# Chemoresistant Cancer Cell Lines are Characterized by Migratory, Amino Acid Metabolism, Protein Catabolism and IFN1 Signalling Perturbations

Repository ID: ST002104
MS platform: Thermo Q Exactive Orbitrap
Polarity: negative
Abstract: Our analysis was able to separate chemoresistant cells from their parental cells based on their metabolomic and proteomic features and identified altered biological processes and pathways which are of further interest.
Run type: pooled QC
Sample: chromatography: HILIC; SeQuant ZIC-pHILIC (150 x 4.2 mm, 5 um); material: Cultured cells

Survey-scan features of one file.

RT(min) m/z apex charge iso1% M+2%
9.67 191.0193 5.4e5 - - -
9.67 329.1501 4.7e5 - - -
9.69 261.9695 3.1e6 - - -
9.69 174.0985 2.2e6 - - -
9.69 916.5970 8.1e5 - - -
9.69 318.7235 7.4e5 - - -
9.69 464.0907 5.0e5 - - -
9.69 530.2372 4.8e5 - - -
9.69 678.4990 3.8e5 - - -
9.70 231.1231 6.8e5 - - -
9.70 138.8598 6.8e5 - - -
9.70 165.0690 6.6e5 - - -
9.70 354.8976 5.1e5 - - -
9.70 229.7903 4.0e5 - - -
9.72 89.0353 1.9e6 - - -
9.72 164.0481 1.0e6 - - -
9.72 170.9965 4.8e5 - - -
9.72 89.0457 4.1e5 - - -
9.73 301.0558 6.9e5 - - -
9.73 357.0334 4.3e5 - - -
9.75 915.5929 1.6e6 - - -
9.75 580.3706 8.5e5 - - -
9.75 457.7161 5.3e5 - - -
9.75 441.8322 5.2e5 - - -
9.75 116.0350 4.8e5 - - -
9.75 609.3157 4.5e5 - - -
9.76 89.0332 2.3e6 - - -
9.76 159.8864 1.1e6 - - -
9.76 188.0559 9.8e5 - - -
9.76 585.2027 8.2e5 - - -
9.76 917.5978 3.8e5 - - -
9.78 89.0130 1.3e6 - - -
9.78 245.0772 7.7e5 - - -
9.78 455.1810 5.6e5 - - -
9.78 374.1199 4.7e5 - - -
9.79 254.1030 4.6e5 - - -
9.81 690.4287 1.3e6 - - -
9.81 205.8517 4.5e5 - - -
9.82 334.9891 1.1e6 - - -
9.82 129.0319 8.3e5 - - -
9.82 221.8113 3.9e5 - - -
9.84 252.9520 4.9e5 - - -
9.86 199.1334 4.8e5 - - -
9.87 336.9867 1.2e6 - - -
9.87 639.3774 7.8e5 - - -
9.89 689.4258 3.1e6 - - -
9.92 346.8212 1.2e6 - - -
9.92 322.0402 5.3e5 - - -
9.92 92.0674 4.3e5 - - -
9.93 89.0143 3.3e6 - - -
9.93 128.0536 1.3e6 - - -
9.93 321.6960 5.6e5 - - -
9.93 370.7811 5.0e5 - - -
9.93 130.0816 4.7e5 - - -
9.95 259.8870 2.6e6 - - -
9.96 89.0351 2.1e6 - - -
9.98 240.0900 6.1e5 - - -
9.99 146.0456 2.8e6 - - -
9.99 330.9127 4.8e5 - - -
9.99 130.0816 4.7e5 - - -
9.99 115.0397 4.7e5 - - -
9.99 285.7991 4.2e5 - - -
9.99 229.0830 4.1e5 - - -
10.01 257.8888 3.0e6 - - -
10.01 259.0723 8.3e5 - - -
10.01 494.7286 4.3e5 - - -
10.04 348.8196 1.5e6 - - -
10.04 320.0023 1.0e6 - - -
10.04 350.8178 7.8e5 - - -
10.04 187.0704 4.7e5 - - -
10.05 448.1785 7.5e5 - - -
10.05 221.7888 5.0e5 - - -
10.05 186.0540 4.9e5 - - -
10.07 128.0216 2.0e6 - - -
10.07 317.8668 4.9e5 - - -
10.08 115.0200 2.6e6 - - -
10.08 366.7852 2.4e6 - - -
10.10 409.7916 6.6e5 - - -
10.11 364.7872 1.7e6 - - -
10.11 236.7584 1.7e6 - - -
10.11 129.0324 1.6e6 - - -
10.11 114.0239 7.1e5 - - -
10.13 128.0192 3.0e6 - - -
10.13 418.8422 2.6e6 - - -
10.13 180.8522 2.4e6 - - -
10.14 268.8874 1.7e6 - - -
10.14 273.9181 1.3e6 - - -
10.14 168.9563 1.2e6 - - -
10.14 284.9399 1.2e6 - - -
10.14 430.0529 7.7e5 - - -
10.16 422.8387 1.7e6 - - -
10.16 219.0774 1.0e6 - - -
10.16 159.8861 6.3e5 - - -
10.17 87.0084 2.0e6 - - -
10.17 275.9158 1.4e6 - - -
10.17 184.8472 9.2e5 - - -
10.17 188.9201 7.3e5 - - -
10.19 182.8496 2.5e6 - - -
10.19 368.7833 1.7e6 - - -
10.19 509.7737 5.9e5 - - -
10.19 221.8102 5.0e5 - - -
10.20 179.9549 2.6e6 - - -
10.20 266.8890 1.8e6 - - -
10.20 333.9065 1.8e6 - - -
10.20 186.9223 1.0e6 - - -
10.20 299.0126 6.8e5 - - -
10.20 159.0660 5.9e5 - - -
10.22 221.0116 2.7e6 - - -
10.22 89.0457 1.2e6 - - -
10.22 332.9118 1.1e6 - - -
10.22 301.0438 1.1e6 - - -
10.22 89.0035 7.2e5 - - -
10.22 677.4948 7.2e5 - - -
10.23 279.8505 2.9e6 - - -
10.23 188.0605 2.5e6 - - -
10.23 91.0398 2.2e6 - - -
10.23 227.0044 1.8e6 - - -
10.23 240.9777 9.4e5 - - -
10.23 128.0721 7.3e5 - - -
10.25 455.1809 2.0e6 - - -
10.25 318.9155 1.3e6 - - -
10.25 89.0014 1.2e6 - - -
10.25 261.8853 7.3e5 - - -
10.26 537.1108 1.6e6 - - -
10.26 96.9694 8.5e5 - - -
10.26 211.9963 8.4e5 - - -
10.26 212.0172 8.1e5 - - -
10.26 130.1003 8.0e5 - - -
10.26 199.1335 5.9e5 - - -
10.28 228.9341 1.4e6 - - -
10.28 98.9335 5.7e5 - - -
10.29 226.9366 1.9e6 - - -
10.29 322.0413 1.5e6 - - -
10.29 316.9178 1.1e6 - - -
10.31 320.0429 2.3e6 - - -
10.31 128.7697 1.7e6 - - -
10.31 127.3057 1.5e6 - - -
10.31 196.0281 1.3e6 - - -
10.31 210.0108 7.0e5 - - -
10.31 116.0713 6.6e5 - - -
10.31 775.2067 5.9e5 - - -
10.31 116.0351 5.3e5 - - -
10.32 131.0845 9.1e5 - - -
10.34 336.9868 7.0e5 - - -
10.35 296.8997 1.1e6 - - -
10.37 259.0827 1.6e6 - - -
10.37 339.1222 1.1e6 - - -
10.37 327.8266 1.0e6 - - -
10.37 128.0066 7.3e5 - - -
10.37 221.7889 6.4e5 - - -
10.38 209.9655 1.0e6 - - -
10.38 409.9300 1.0e6 - - -
10.38 472.6291 8.1e5 - - -
10.40 128.0722 2.1e6 - - -
10.40 448.1779 1.4e6 - - -
10.41 279.0591 2.1e6 - - -
10.41 325.8291 1.6e6 - - -
10.41 298.8980 1.5e6 - - -
10.41 368.1304 9.9e5 - - -
10.41 183.1388 7.3e5 - - -
10.41 92.0674 6.4e5 - - -
10.43 207.9672 2.2e6 - - -
10.43 428.0545 1.9e6 - - -
10.43 150.0167 1.2e6 - - -
10.43 430.0530 1.1e6 - - -
10.43 323.8311 1.1e6 - - -
10.44 388.1149 1.9e6 - - -
10.44 539.1087 1.0e6 - - -
10.46 320.8591 1.8e6 - - -
10.46 690.4288 1.0e6 - - -
10.46 301.0873 8.3e5 - - -
10.46 130.0921 7.9e5 - - -
10.47 237.1310 1.6e6 - - -
10.47 334.9891 1.2e6 - - -
10.47 256.2358 7.1e5 - - -
10.49 91.0283 9.4e5 - - -
10.50 128.0739 2.1e6 - - -
10.50 409.7918 1.6e6 - - -
10.50 134.0488 1.3e6 - - -
10.50 496.7267 8.9e5 - - -
10.50 87.0085 4.8e5 - - -
10.52 127.9986 1.6e6 - - -
10.52 199.1336 6.7e5 - - -
10.53 128.0916 8.7e5 - - -
10.53 1190.4798 8.2e5 - - -
10.53 735.2683 6.6e5 - - -
10.53 129.0280 6.1e5 - - -
10.55 216.9673 1.2e6 - - -
10.55 315.8689 1.1e6 - - -
10.55 128.7700 8.6e5 - - -
10.55 494.7290 8.1e5 - - -
10.55 89.0145 6.7e5 - - -
10.56 497.1710 1.6e6 - - -
10.56 403.6602 1.3e6 - - -
10.56 478.1890 1.3e6 - - -
10.56 127.9766 6.2e5 - - -
10.56 89.0179 5.0e5 - - -
10.58 128.0568 2.1e6 - - -
10.58 237.1233 1.9e6 - - -
10.58 237.0511 1.8e6 - - -
10.58 93.9723 7.0e5 - - -
10.60 714.2898 2.3e6 1 57 -
10.60 237.1107 2.2e6 - - -
10.60 128.0587 1.2e6 - - -
10.61 951.3854 2.0e6 - - -
10.61 1189.4803 8.7e5 - - -
10.63 237.1373 1.2e6 - - -
10.66 952.3887 1.2e6 1 55 -
10.66 119.0347 1.0e6 - - -
10.66 204.8378 7.9e5 - - -
10.66 1190.4805 7.8e5 - - -
10.67 299.0125 1.2e6 - - -
10.67 277.8525 5.6e5 - - -
10.69 237.0583 1.7e6 - - -
10.69 221.8113 5.6e5 - - -
10.70 275.8550 4.6e5 - - -
10.72 194.8681 2.6e6 - - -
10.72 176.0712 8.1e5 - - -
10.72 115.0397 4.5e5 - - -
10.73 199.1699 5.3e5 - - -
10.75 191.0193 6.6e5 - - -
10.75 317.0228 5.6e5 - - -
10.76 592.2671 1.2e6 - - -
10.76 560.1931 8.1e5 - - -
10.76 198.8644 5.7e5 - - -
10.76 338.9842 4.8e5 - - -
10.78 425.1703 4.8e5 - - -
10.79 178.0716 3.2e6 - - -
10.79 354.1694 2.8e6 1 16 -
10.79 196.8663 2.3e6 - - -
10.79 227.0044 2.1e6 - - -
10.79 259.0724 2.0e6 - - -
10.79 690.4287 1.4e6 - - -
10.79 131.0845 6.7e5 - - -
10.79 405.8500 6.1e5 - - -
10.79 212.0078 5.4e5 - - -
10.81 318.9154 2.5e6 - - -
10.81 116.0713 1.5e6 - - -
10.81 237.0443 1.2e6 - - -
10.81 210.0193 5.5e5 - - -
10.81 89.0303 4.6e5 - - -
10.81 89.0340 4.0e5 - - -
10.82 137.1041 2.3e6 - - -
10.82 316.9175 1.9e6 - - -
10.82 130.0950 1.2e6 - - -
10.82 320.9132 1.1e6 - - -
10.82 407.8482 8.7e5 - - -
10.82 210.0107 7.1e5 - - -
10.82 130.1001 6.9e5 - - -
10.82 409.8462 4.6e5 - - -
10.82 298.9515 4.5e5 - - -
10.82 365.7312 4.4e5 - - -
10.84 689.4259 3.4e6 - - -
10.84 105.9355 2.9e6 - - -
10.84 334.9892 2.1e6 - - -
10.84 336.9868 1.8e6 - - -
10.84 187.0719 1.0e6 - - -
10.84 130.0710 9.6e5 - - -
10.84 229.9828 9.0e5 - - -
10.84 161.8841 8.5e5 - - -
10.84 130.1065 7.4e5 - - -
10.84 205.8115 5.4e5 - - -
10.85 227.9851 1.1e6 - - -
10.87 103.0146 1.3e6 - - -
10.88 384.1436 2.2e6 1 18 -
10.88 226.1638 6.1e5 - - -
10.88 229.7904 4.9e5 - - -
10.88 203.8536 4.6e5 - - -
10.90 130.1034 5.5e5 - - -
10.90 224.8013 5.3e5 - - -
10.91 118.8966 1.8e6 - - -
10.91 116.0350 1.8e6 - - -
10.91 159.8864 9.1e5 - - -
10.91 212.7997 8.4e5 - - -
10.93 214.7976 1.1e6 - - -
10.93 355.0200 5.0e5 - - -
10.94 236.7585 2.2e6 - - -
10.94 228.9077 7.0e5 - - -
10.94 216.7951 6.7e5 - - -
10.94 293.0985 6.4e5 - - -
10.94 139.8966 4.8e5 - - -
10.97 915.5931 1.0e6 - - -
10.97 241.9282 7.4e5 - - -
10.97 146.0521 6.2e5 - - -
10.99 259.1293 7.0e5 - - -
10.99 243.9256 5.3e5 - - -
10.99 691.4285 4.7e5 - - -
10.99 89.0305 4.1e5 - - -
11.00 131.0095 2.2e6 - - -
11.00 103.0146 6.7e5 - - -
11.02 144.0299 3.5e6 - - -
11.02 165.0764 2.5e6 1 8 -
11.02 300.7580 7.4e5 - - -
11.02 256.0937 6.9e5 - - -
11.02 192.0332 6.0e5 - - -
11.02 403.1744 3.9e5 - - -
11.03 126.0194 1.5e6 - - -
11.03 203.0670 8.4e5 - - -
11.03 293.7695 6.3e5 - - -
11.03 407.6563 4.4e5 - - -
11.06 916.5964 6.0e5 - - -
11.06 293.1752 5.3e5 - - -
11.06 238.1073 3.8e5 - - -
11.08 137.0352 4.0e5 - - -
11.09 513.3279 2.2e6 - - -
11.09 515.3267 1.5e6 - - -
11.09 119.0347 8.9e5 - - -
11.09 561.5620 5.7e5 - - -
11.09 159.0658 5.5e5 - - -
11.09 741.4952 5.2e5 - - -
11.11 474.6273 3.0e6 - - -
11.11 472.6292 3.0e6 - - -
11.11 451.3277 2.6e6 1 25 -
11.11 371.2178 2.2e6 1 27 -
11.11 247.9390 2.2e6 - - -
11.11 476.6254 1.7e6 - - -
11.11 227.9760 1.3e6 - - -
11.11 303.7644 1.3e6 - - -
11.11 359.0159 1.1e6 - - -
11.11 305.7624 8.1e5 - - -
11.11 285.7989 8.0e5 - - -
11.11 389.6907 7.9e5 1 29 -
11.11 598.3820 7.5e5 - - -
11.11 563.5601 6.2e5 - - -
11.11 283.8005 6.0e5 - - -
11.11 175.0607 5.6e5 - - -
11.11 494.5913 4.6e5 - - -
11.11 147.0295 4.4e5 - - -
11.11 334.8298 4.0e5 - - -
11.12 357.0183 8.4e5 - - -
11.12 154.0571 8.2e5 - - -
11.12 301.7666 7.6e5 - - -
11.12 361.0136 6.7e5 - - -
11.12 239.0591 5.9e5 - - -
11.12 229.9737 5.8e5 - - -
11.12 287.7970 4.2e5 - - -
11.12 487.3046 4.1e5 - - -
11.14 470.6313 1.2e6 - - -
11.14 677.4956 8.1e5 - - -
11.14 148.0489 6.7e5 - - -
11.14 478.6234 5.8e5 - - -
11.14 336.8723 4.9e5 - - -
11.14 588.2033 4.7e5 - - -
11.15 739.4963 9.4e5 - - -
11.17 199.1336 5.5e5 - - -
11.17 145.0290 4.8e5 - - -
11.18 587.2003 1.5e6 - - -
11.18 384.6993 5.2e5 - - -
11.18 784.1476 4.2e5 1 48 -
11.20 589.1982 6.7e5 - - -
11.20 492.5933 6.6e5 - - -
11.20 490.5952 5.8e5 - - -
11.21 401.6627 2.5e6 - - -
11.21 399.6649 1.0e6 - - -
11.21 232.0643 7.2e5 - - -
11.23 403.6605 2.6e6 - - -
11.23 405.6584 1.5e6 - - -
11.23 565.5581 4.0e5 - - -
11.24 585.2029 1.5e6 - - -
11.24 286.9384 5.6e5 - - -
11.27 288.9359 4.4e5 - - -
11.29 176.0019 3.6e6 1 7 -
11.31 303.7300 4.5e5 - - -
11.32 145.0691 2.4e6 - - -
11.32 116.0502 4.5e5 - - -
11.32 273.9002 3.8e5 - - -
11.34 469.0920 5.5e5 - - -
11.34 429.1535 4.9e5 - - -
11.34 265.0038 4.7e5 - - -
11.34 586.2059 3.9e5 - - -
11.35 407.1714 8.3e5 - - -
11.37 216.1130 3.3e6 - - -
11.37 414.1694 7.3e5 - - -
11.40 225.0640 1.2e6 - - -
11.41 185.1052 3.9e5 - - -
11.43 366.1396 1.7e6 1 18 -
11.43 597.3856 9.7e5 - - -
11.43 138.8597 7.1e5 - - -
11.43 222.0978 5.4e5 - - -
11.43 321.6959 4.7e5 - - -
11.44 145.0248 2.1e6 - - -
11.44 98.9335 8.4e5 - - -
11.44 376.1172 5.5e5 - - -
11.47 145.0790 5.7e5 - - -
11.47 371.1215 4.9e5 - - -
11.49 212.7997 1.8e6 - - -
11.49 216.7950 1.7e6 - - -
11.49 246.9437 1.5e6 - - -
11.49 218.7924 6.1e5 - - -
11.49 356.1377 4.1e5 - - -
11.50 214.7974 2.9e6 - - -
11.50 368.1556 6.0e5 - - -
11.52 96.9353 1.7e6 - - -
11.52 297.7654 6.3e5 - - -
11.52 328.6636 6.2e5 - - -
11.52 323.6936 3.9e5 - - -
11.55 145.0020 9.6e5 - - -
11.56 513.7419 9.4e5 - - -
11.56 283.0780 9.3e5 - - -
11.56 364.0810 5.5e5 - - -
